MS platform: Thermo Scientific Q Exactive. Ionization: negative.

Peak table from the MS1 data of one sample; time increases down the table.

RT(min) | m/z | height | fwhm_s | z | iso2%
13.66 | 386.033 | 5.6e5 | 8 | - | -
13.66 | 288.066 | 4.3e5 | 8 | - | -
13.66 | 120.012 | 3.0e5 | 8 | - | -
13.66 | 274.025 | 2.7e5 | 7 | - | -
13.66 | 254.078 | 2.3e5 | 10 | - | -
13.66 | 267.072 | 1.9e5 | 10 | - | -
13.66 | 74.045 | 1.8e5 | 14 | - | -
13.66 | 280.013 | 1.8e5 | 8 | - | -
13.66 | 102.023 | 1.3e5 | 8 | - | -
13.66 | 102.089 | 1.2e5 | 6 | - | -
13.69 | 72.993 | 8.3e5 | 8 | - | -
13.69 | 521.132 | 3.5e5 | 8 | - | -
13.69 | 168.027 | 2.9e5 | 13 | - | -
13.69 | 147.043 | 2.7e5 | 11 | - | -
13.69 | 563.179 | 2.5e5 | 10 | - | -
13.69 | 293.099 | 1.5e5 | 5 | - | -
13.69 | 228.049 | 1.5e5 | 11 | - | -
13.69 | 766.108 | 1.4e5 | 6 | - | -
13.69 | 129.067 | 1.4e5 | 8 | - | -
13.72 | 305.899 | 4.2e5 | 11 | - | -
13.72 | 651.115 | 4.2e5 | 6 | - | -
13.72 | 145.987 | 4.0e5 | 6 | - | -
13.72 | 403.148 | 3.7e5 | 8 | - | -
13.72 | 104.069 | 3.5e5 | 10 | - | -
13.72 | 491.085 | 3.4e5 | 6 | - | -
13.72 | 289.177 | 1.3e5 | 10 | - | -
13.74 | 244.023 | 7.7e5 | 9 | - | -
13.74 | 306.241 | 3.7e5 | 10 | - | -
13.74 | 146.100 | 3.7e5 | 8 | - | -
13.74 | 289.044 | 3.3e5 | 6 | - | -
13.74 | 361.138 | 2.4e5 | 9 | - | -
13.74 | 292.072 | 1.9e5 | 8 | - | -
13.77 | 440.132 | 9.7e5 | 6 | 1 | -
13.77 | 414.093 | 6.6e5 | 8 | 1 | -
13.77 | 104.002 | 3.4e5 | 14 | - | -
13.77 | 276.108 | 3.0e5 | 8 | - | -
13.77 | 130.051 | 2.7e5 | 16 | - | -
13.77 | 401.528 | 2.2e5 | 9 | - | -
13.77 | 563.123 | 1.8e5 | 8 | - | -
13.77 | 114.019 | 1.6e5 | 36 | - | -
13.77 | 175.036 | 1.3e5 | 6 | - | -
13.77 | 327.000 | 1.3e5 | 6 | - | -
13.79 | 120.012 | 9.9e5 | 6 | - | -
13.79 | 281.979 | 9.8e5 | 9 | - | -
13.79 | 187.108 | 8.7e5 | 8 | - | -
13.79 | 381.988 | 6.7e5 | 13 | - | -
13.79 | 442.009 | 4.0e5 | 16 | - | -
13.79 | 119.976 | 2.7e5 | 6 | - | -
13.79 | 118.092 | 2.6e5 | 6 | - | -
13.79 | 154.123 | 2.4e5 | 6 | - | -
13.79 | 379.955 | 2.0e5 | 9 | - | -
13.79 | 106.039 | 1.9e5 | 16 | - | -
13.79 | 478.088 | 1.9e5 | 8 | - | -
13.79 | 142.051 | 1.6e5 | 9 | - | -
13.79 | 105.032 | 1.3e5 | 11 | - | -
13.79 | 145.098 | 1.3e5 | 16 | - | -
13.79 | 203.991 | 1.2e5 | 11 | - | -
13.82 | 247.033 | 1.0e6 | 6 | - | -
13.82 | 114.980 | 5.7e5 | 6 | - | -
13.82 | 261.049 | 5.5e5 | 6 | - | -
13.82 | 224.165 | 5.2e5 | 19 | - | -
13.82 | 281.108 | 5.0e5 | 19 | - | -
13.82 | 198.017 | 5.0e5 | 8 | - | -
13.82 | 204.986 | 3.1e5 | 8 | - | -
13.82 | 297.060 | 2.9e5 | 8 | - | -
13.82 | 137.035 | 2.1e5 | 21 | - | -
13.82 | 353.077 | 2.1e5 | 11 | - | -
13.82 | 335.065 | 2.0e5 | 11 | - | -
13.82 | 295.994 | 1.9e5 | 10 | - | -
13.82 | 317.086 | 1.9e5 | 8 | - | -
13.82 | 169.986 | 1.8e5 | 15 | - | -
13.82 | 288.060 | 1.4e5 | 6 | - | -
13.82 | 239.968 | 1.3e5 | 9 | - | -
13.82 | 383.985 | 1.2e5 | 11 | - | -
13.85 | 359.043 | 8.8e5 | 13 | 1 | 10
13.85 | 243.039 | 4.3e5 | 14 | - | -
13.85 | 116.928 | 4.1e5 | 5 | - | -
13.85 | 410.002 | 3.8e5 | 8 | - | -
13.85 | 112.937 | 3.0e5 | 8 | - | -
13.85 | 230.007 | 2.6e5 | 13 | - | -
13.85 | 337.945 | 2.3e5 | 15 | - | -
13.85 | 379.144 | 2.3e5 | 8 | - | -
13.85 | 310.021 | 1.6e5 | 8 | - | -
13.85 | 215.015 | 1.4e5 | 15 | - | -
13.87 | 267.963 | 8.7e5 | 13 | - | -
13.87 | 252.039 | 6.8e5 | 12 | - | -
13.87 | 370.042 | 6.2e5 | 8 | - | -
13.87 | 172.001 | 5.1e5 | 13 | - | -
13.87 | 302.533 | 4.1e5 | 15 | - | -
13.87 | 268.947 | 3.9e5 | 16 | - | -
13.87 | 304.115 | 3.7e5 | 19 | - | -
13.87 | 457.020 | 3.5e5 | 11 | - | -
13.87 | 397.966 | 3.4e5 | 11 | - | -
13.87 | 365.940 | 3.1e5 | 13 | - | -
13.87 | 299.989 | 3.0e5 | 13 | - | -
13.87 | 479.965 | 2.7e5 | 13 | - | -
13.87 | 342.070 | 2.6e5 | 15 | 1 | -
13.87 | 495.943 | 2.1e5 | 10 | - | -
13.87 | 366.924 | 1.8e5 | 15 | - | -
13.87 | 468.019 | 1.7e5 | 10 | - | -
13.87 | 577.942 | 1.4e5 | 11 | - | -
13.87 | 300.193 | 1.4e5 | 8 | - | -
13.87 | 216.994 | 1.3e5 | 15 | - | -
13.87 | 269.961 | 1.3e5 | 11 | - | -
13.87 | 230.923 | 1.3e5 | 8 | - | -
13.87 | 301.947 | 1.3e5 | 16 | - | -
13.87 | 435.922 | 1.2e5 | 10 | - | -
13.87 | 330.897 | 1.2e5 | 10 | - | -
13.90 | 644.030 | 9.2e5 | 12 | 1 | 11
13.90 | 159.965 | 3.9e5 | 13 | - | -
13.90 | 110.985 | 3.9e5 | 13 | - | -
13.90 | 143.970 | 3.1e5 | 13 | - | -
13.90 | 742.006 | 2.7e5 | 8 | - | -
13.90 | 356.940 | 2.4e5 | 12 | - | -
13.90 | 328.900 | 2.3e5 | 12 | - | -
13.90 | 289.995 | 1.9e5 | 12 | - | -
13.90 | 228.064 | 1.4e5 | 15 | - | -
13.90 | 554.997 | 1.3e5 | 8 | - | -
13.90 | 338.929 | 1.3e5 | 10 | - | -
13.93 | 452.901 | 1.0e6 | 12 | 1 | 33
13.93 | 550.877 | 7.6e5 | 10 | 1 | 40
13.93 | 588.834 | 7.2e5 | 10 | 1 | 36
13.93 | 686.811 | 5.6e5 | 10 | 1 | 51
13.93 | 354.925 | 5.4e5 | 13 | - | -
13.93 | 646.875 | 4.3e5 | 8 | - | -
13.93 | 648.852 | 4.2e5 | 10 | - | -
13.93 | 256.947 | 3.9e5 | 13 | - | -
13.93 | 97.977 | 3.4e5 | 13 | - | -
13.93 | 299.002 | 2.8e5 | 18 | - | -
13.93 | 784.787 | 2.4e5 | 8 | - | -
13.93 | 184.092 | 2.3e5 | 21 | - | -
13.93 | 604.864 | 2.1e5 | 10 | - | -
13.93 | 779.963 | 2.0e5 | 8 | - | -
13.93 | 650.852 | 1.9e5 | 8 | - | -
13.93 | 454.918 | 1.7e5 | 8 | - | -
13.93 | 208.962 | 1.7e5 | 11 | - | -
13.93 | 160.968 | 1.4e5 | 11 | - | -
13.93 | 172.985 | 1.4e5 | 12 | - | -
13.93 | 681.986 | 1.3e5 | 7 | - | -
13.96 | 114.980 | 1.0e6 | 13 | - | -
13.96 | 490.856 | 9.5e5 | 10 | 1 | 39
13.96 | 212.957 | 6.0e5 | 13 | - | -
13.96 | 444.033 | 4.2e5 | 11 | - | -
13.96 | 350.869 | 2.6e5 | 11 | - | -
13.96 | 263.097 | 2.5e5 | 19 | - | -
13.96 | 394.859 | 2.0e5 | 10 | - | -
13.96 | 590.811 | 1.9e5 | 8 | - | -
13.96 | 542.009 | 1.9e5 | 8 | - | -
13.96 | 492.836 | 1.7e5 | 12 | - | -
13.96 | 192.957 | 1.6e5 | 16 | - | -
13.96 | 255.098 | 1.6e5 | 10 | - | -
13.96 | 396.979 | 1.5e5 | 11 | - | -
13.96 | 412.907 | 1.3e5 | 7 | - | -
13.96 | 356.922 | 1.2e5 | 10 | - | -
13.96 | 448.846 | 1.2e5 | 10 | - | -
13.96 | 352.213 | 1.2e5 | 23 | - | -
13.98 | 430.844 | 5.9e5 | 7 | - | -
13.98 | 137.996 | 5.3e5 | 16 | - | -
13.98 | 526.823 | 3.6e5 | 7 | - | -
13.98 | 484.813 | 3.0e5 | 7 | - | -
13.98 | 252.892 | 2.8e5 | 10 | - | -
13.98 | 158.925 | 2.3e5 | 8 | - | -
13.98 | 288.859 | 2.1e5 | 7 | - | -
13.98 | 160.949 | 1.7e5 | 10 | - | -
13.98 | 651.096 | 1.5e5 | 7 | - | -
13.98 | 236.861 | 1.2e5 | 10 | - | -
14.01 | 232.883 | 1.0e6 | 6 | - | -
14.01 | 171.006 | 6.6e5 | 9 | - | -
14.01 | 97.959 | 5.0e5 | 8 | - | -
14.01 | 134.916 | 4.1e5 | 6 | - | -
14.01 | 613.140 | 3.6e5 | 8 | - | -
14.01 | 234.891 | 3.5e5 | 7 | - | -
14.01 | 274.177 | 3.0e5 | 6 | - | -
14.01 | 79.957 | 2.8e5 | 8 | - | -
14.01 | 341.109 | 1.9e5 | 10 | - | -
14.01 | 535.036 | 1.4e5 | 6 | - | -
14.01 | 328.881 | 1.2e5 | 5 | - | -
14.04 | 392.937 | 7.6e5 | 8 | - | -
14.04 | 434.948 | 7.2e5 | 8 | - | -
14.04 | 93.046 | 7.1e5 | 8 | - | -
14.04 | 412.873 | 6.4e5 | 6 | - | -
14.04 | 157.050 | 5.5e5 | 14 | - | -
14.04 | 98.964 | 5.1e5 | 8 | - | -
14.04 | 83.025 | 4.9e5 | 9 | - | -
14.04 | 376.906 | 4.1e5 | 6 | - | -
14.04 | 110.072 | 4.0e5 | 8 | - | -
14.04 | 120.012 | 4.0e5 | 9 | - | -
14.04 | 490.913 | 3.3e5 | 8 | - | -
14.04 | 117.928 | 2.5e5 | 16 | - | -
14.04 | 155.059 | 2.2e5 | 8 | - | -
14.04 | 99.926 | 2.1e5 | 8 | - | -
14.04 | 532.925 | 1.6e5 | 14 | - | -
14.04 | 119.976 | 1.4e5 | 8 | - | -
14.04 | 174.016 | 1.4e5 | 6 | - | -
14.06 | 278.929 | 9.9e5 | 8 | - | -
14.06 | 540.053 | 8.7e5 | 9 | - | -
14.06 | 328.058 | 8.7e5 | 8 | - | -
14.06 | 94.980 | 8.5e5 | 16 | - | -
14.06 | 300.049 | 7.6e5 | 7 | - | -
14.06 | 360.932 | 7.0e5 | 6 | - | -
14.06 | 252.486 | 6.0e5 | 6 | - | -
14.06 | 474.940 | 4.6e5 | 6 | - | -
14.06 | 685.006 | 4.4e5 | 7 | - | -
14.06 | 196.994 | 4.3e5 | 9 | - | -
14.06 | 118.942 | 4.0e5 | 6 | - | -
14.06 | 284.098 | 4.0e5 | 6 | - | -
14.06 | 304.061 | 3.1e5 | 8 | - | -
14.06 | 96.928 | 2.5e5 | 8 | - | -
14.06 | 540.912 | 2.4e5 | 4 | - | -
14.06 | 215.033 | 2.4e5 | 7 | - | -
14.06 | 505.979 | 2.3e5 | 4 | - | -
14.06 | 196.074 | 2.0e5 | 9 | - | -
14.06 | 251.989 | 1.9e5 | 6 | - | -
14.06 | 239.016 | 1.7e5 | 9 | - | -
14.06 | 76.970 | 1.6e5 | 9 | - | -
14.06 | 172.958 | 1.5e5 | 9 | - | -
14.09 | 338.066 | 7.9e5 | 8 | - | -
14.09 | 196.983 | 7.4e5 | 9 | - | -
14.09 | 120.016 | 5.3e5 | 16 | - | -
14.09 | 442.935 | 5.1e5 | 7 | - | -
14.09 | 380.925 | 4.8e5 | 6 | - | -
14.09 | 516.950 | 3.4e5 | 6 | - | -
14.09 | 376.043 | 3.3e5 | 6 | - | -
14.09 | 125.024 | 2.9e5 | 8 | - | -
14.09 | 156.028 | 2.8e5 | 11 | - | -
14.09 | 166.984 | 2.4e5 | 15 | - | -
14.09 | 706.989 | 2.2e5 | 7 | - | -
14.09 | 384.950 | 2.1e5 | 8 | - | -
14.09 | 428.059 | 2.0e5 | 6 | - | -
14.09 | 227.065 | 2.0e5 | 8 | - | -
14.09 | 398.025 | 1.9e5 | 8 | - | -
14.09 | 176.983 | 1.9e5 | 9 | - | -
14.09 | 121.041 | 1.8e5 | 12 | - | -
14.09 | 302.947 | 1.7e5 | 5 | - | -
14.09 | 401.130 | 1.7e5 | 13 | - | -
14.09 | 382.051 | 1.6e5 | 6 | - | -
14.09 | 562.035 | 1.6e5 | 6 | - | -
14.11 | 236.065 | 9.8e5 | 13 | - | -
14.11 | 344.958 | 8.9e5 | 10 | - | -
14.11 | 458.966 | 7.8e5 | 6 | - | -
14.11 | 337.082 | 7.7e5 | 9 | - | -
14.11 | 180.041 | 5.6e5 | 12 | - | -
14.11 | 360.048 | 5.1e5 | 5 | - | -
14.11 | 524.938 | 4.9e5 | 6 | - | -
14.11 | 669.032 | 4.8e5 | 6 | - | -
14.11 | 180.037 | 4.6e5 | 9 | - | -
14.11 | 826.107 | 4.3e5 | 8 | - | -
14.11 | 197.048 | 4.0e5 | 9 | - | -
14.11 | 540.969 | 3.2e5 | 8 | - | -
14.11 | 181.035 | 3.1e5 | 11 | - | -
14.11 | 261.059 | 3.1e5 | 9 | - | -
14.11 | 318.068 | 2.8e5 | 5 | - | -
14.11 | 691.014 | 2.7e5 | 7 | - | -
14.11 | 410.061 | 2.5e5 | 9 | - | -
14.11 | 684.083 | 2.5e5 | 7 | - | -
14.11 | 265.074 | 2.4e5 | 9 | - | -
14.11 | 466.953 | 2.2e5 | 7 | - | -
14.11 | 441.067 | 2.1e5 | 6 | - | -
14.11 | 260.998 | 2.0e5 | 11 | - | -
14.11 | 343.061 | 1.9e5 | 4 | - | -
14.11 | 204.970 | 1.9e5 | 6 | - | -
14.11 | 584.958 | 1.7e5 | 6 | - | -
14.11 | 214.033 | 1.6e5 | 7 | - | -
14.11 | 583.983 | 1.5e5 | 9 | 1 | -
14.11 | 388.984 | 1.4e5 | 7 | - | -
14.13 | 200.054 | 1.1e6 | 9 | - | -
14.13 | 333.059 | 1.0e6 | 8 | - | -
14.13 | 368.977 | 6.0e5 | 10 | - | -
14.13 | 364.951 | 5.3e5 | 6 | - | -
14.13 | 359.064 | 5.0e5 | 7 | - | -
14.13 | 606.941 | 4.9e5 | 8 | - | -
14.13 | 688.944 | 4.8e5 | 9 | - | -
14.13 | 275.125 | 4.0e5 | 9 | - | -
14.13 | 350.044 | 3.3e5 | 12 | - | -
14.13 | 286.973 | 3.0e5 | 6 | - | -
14.13 | 282.057 | 2.4e5 | 10 | - | -
14.13 | 157.011 | 2.1e5 | 10 | - | -
14.13 | 908.109 | 2.1e5 | 5 | - | -
14.13 | 267.090 | 1.9e5 | 14 | - | -
14.13 | 446.953 | 1.6e5 | 5 | - | -
14.13 | 287.100 | 1.6e5 | 11 | - | -
14.15 | 222.916 | 1.1e6 | 8 | - | -
14.15 | 524.995 | 1.0e6 | 11 | 1 | -
14.15 | 530.006 | 8.0e5 | 10 | - | -
14.15 | 122.022 | 6.6e5 | 26 | - | -
14.15 | 268.041 | 4.8e5 | 9 | - | -
14.15 | 770.947 | 4.6e5 | 6 | - | -
14.15 | 630.959 | 4.4e5 | 9 | - | -
14.15 | 680.957 | 4.1e5 | 14 | - | -
14.15 | 236.015 | 3.1e5 | 11 | - | -
14.15 | 445.052 | 2.8e5 | 7 | - | -
14.15 | 598.954 | 2.8e5 | 13 | - | -
14.15 | 467.034 | 2.6e5 | 5 | - | -
14.15 | 432.046 | 2.5e5 | 16 | - | -
14.15 | 548.956 | 2.5e5 | 7 | - | -
14.15 | 852.950 | 2.4e5 | 6 | - | -
14.15 | 712.962 | 2.2e5 | 7 | - | -
14.15 | 415.062 | 2.0e5 | 7 | - | -
14.15 | 215.015 | 1.8e5 | 12 | - | -
14.15 | 614.928 | 1.7e5 | 6 | - | -
14.17 | 182.013 | 4.7e5 | 24 | - | -
14.17 | 297.106 | 3.4e5 | 6 | - | -
14.17 | 557.065 | 2.3e5 | 7 | - | -
14.17 | 319.089 | 2.3e5 | 5 | - | -
14.17 | 650.985 | 1.8e5 | 7 | - | -
14.17 | 528.957 | 1.6e5 | 6 | - | -
14.18 | 413.170 | 7.9e5 | 15 | - | -
14.18 | 353.149 | 6.4e5 | 14 | - | -
14.18 | 198.975 | 6.1e5 | 31 | - | -
14.18 | 612.009 | 4.7e5 | 6 | - | -
14.18 | 450.979 | 4.4e5 | 11 | - | -
14.18 | 606.997 | 3.6e5 | 6 | - | -
14.18 | 201.020 | 3.0e5 | 11 | - | -
14.18 | 514.048 | 2.5e5 | 4 | - | -
14.18 | 794.965 | 2.4e5 | 5 | - | -
14.18 | 265.016 | 2.1e5 | 12 | - | -
14.18 | 715.995 | 2.1e5 | 11 | - | -
14.18 | 198.074 | 2.0e5 | 10 | - | -
14.18 | 509.967 | 1.9e5 | 7 | - | -
14.18 | 910.991 | 1.8e5 | 7 | - | -
14.18 | 200.972 | 1.8e5 | 5 | - | -
14.18 | 486.983 | 1.2e5 | 10 | - | -
14.20 | 664.983 | 9.3e5 | 9 | - | -
14.20 | 836.977 | 8.9e5 | 8 | 1 | -
14.20 | 746.986 | 5.7e5 | 11 | - | -
14.20 | 918.979 | 5.6e5 | 10 | - | -
14.20 | 614.986 | 5.5e5 | 14 | - | -
14.20 | 895.017 | 5.2e5 | 35 | - | -
14.20 | 601.008 | 4.7e5 | 7 | - | -
14.20 | 705.983 | 4.6e5 | 7 | - | -
14.20 | 828.989 | 4.4e5 | 5 | - | -
14.20 | 623.982 | 4.1e5 | 5 | - | -
14.20 | 668.977 | 3.9e5 | 8 | - | -
14.20 | 568.984 | 3.6e5 | 11 | - | -
14.20 | 364.978 | 3.3e5 | 6 | - | -
14.20 | 579.026 | 3.3e5 | 5 | - | -
14.20 | 717.965 | 3.1e5 | 5 | - | -
14.20 | 282.975 | 3.1e5 | 9 | - | -
14.20 | 844.963 | 3.1e5 | 9 | - | -
14.20 | 658.975 | 2.7e5 | 8 | - | -
14.20 | 553.987 | 2.4e5 | 6 | - | -
14.20 | 594.989 | 2.3e5 | 5 | - | -
14.20 | 155.032 | 2.1e5 | 10 | - | -
14.20 | 942.940 | 2.1e5 | 7 | - | -
14.20 | 602.975 | 2.0e5 | 4 | - | -
14.21 | 387.265 | 9.8e5 | 6 | - | -
14.21 | 209.004 | 9.2e5 | 50 | - | -
14.21 | 300.001 | 6.7e5 | 6 | - | -
14.21 | 532.982 | 5.5e5 | 10 | - | -
14.21 | 82.003 | 4.9e5 | 10 | - | -
14.21 | 696.989 | 4.8e5 | 11 | - | -
14.21 | 622.990 | 4.7e5 | 5 | - | -
14.21 | 533.991 | 4.1e5 | 13 | - | -
14.21 | 627.977 | 2.9e5 | 5 | - | -
14.21 | 762.960 | 2.9e5 | 12 | - | -
14.21 | 310.991 | 2.6e5 | 5 | - | -
14.21 | 586.974 | 2.3e5 | 10 | - | -
14.21 | 258.047 | 2.3e5 | 10 | - | -
14.21 | 583.483 | 1.3e5 | 6 | - | -
14.21 | 633.994 | 1.3e5 | 10 | - | -
14.21 | 787.986 | 1.2e5 | 8 | - | -
14.23 | 227.087 | 3.8e5 | 15 | - | -
14.23 | 435.152 | 3.8e5 | 7 | - | -
14.23 | 778.991 | 3.4e5 | 8 | - | -
14.23 | 750.979 | 3.1e5 | 4 | - | -
14.23 | 495.173 | 2.8e5 | 4 | - | -
14.23 | 575.494 | 2.3e5 | 4 | - | -
14.25 | 264.016 | 7.6e5 | 51 | - | -
14.25 | 447.062 | 6.4e5 | 12 | - | -
14.25 | 694.007 | 3.2e5 | 7 | - | -
14.25 | 698.499 | 2.7e5 | 8 | - | -
14.25 | 862.003 | 2.7e5 | 8 | - | -
14.25 | 236.999 | 2.2e5 | 11 | - | -
14.27 | 425.080 | 6.7e5 | 12 | - | -
14.27 | 652.961 | 3.3e5 | 8 | - | -
14.27 | 709.980 | 2.9e5 | 10 | - | -
14.27 | 896.021 | 2.8e5 | 5 | - | -
14.27 | 187.041 | 1.5e5 | 15 | - | -
14.29 | 305.199 | 8.1e5 | 11 | - | -
14.29 | 96.938 | 6.5e5 | 19 | - | -
14.29 | 273.001 | 3.9e5 | 8 | - | -
14.29 | 376.986 | 3.7e5 | 6 | - | -
14.29 | 347.020 | 2.9e5 | 12 | - | -
14.29 | 726.935 | 2.0e5 | 12 | - | -
14.31 | 294.984 | 5.0e5 | 8 | - | -
14.31 | 340.916 | 2.4e5 | 13 | - | -
14.31 | 629.948 | 2.3e5 | 12 | - | -
14.31 | 976.937 | 2.1e5 | 11 | - | -
14.31 | 480.525 | 1.2e5 | 10 | - | -
14.34 | 505.988 | 8.8e5 | 8 | - | -
14.34 | 263.475 | 6.6e5 | 8 | - | -
14.34 | 198.918 | 6.3e5 | 9 | - | -
14.34 | 561.482 | 5.4e5 | 9 | - | -
14.34 | 201.025 | 5.4e5 | 16 | - | -
14.34 | 585.040 | 4.9e5 | 6 | - | -
14.34 | 259.022 | 3.7e5 | 12 | - | -
14.34 | 696.021 | 3.5e5 | 5 | - | -
14.34 | 626.042 | 3.5e5 | 5 | - | -
14.34 | 491.014 | 3.3e5 | 8 | - | -
14.34 | 336.887 | 3.2e5 | 10 | - | -
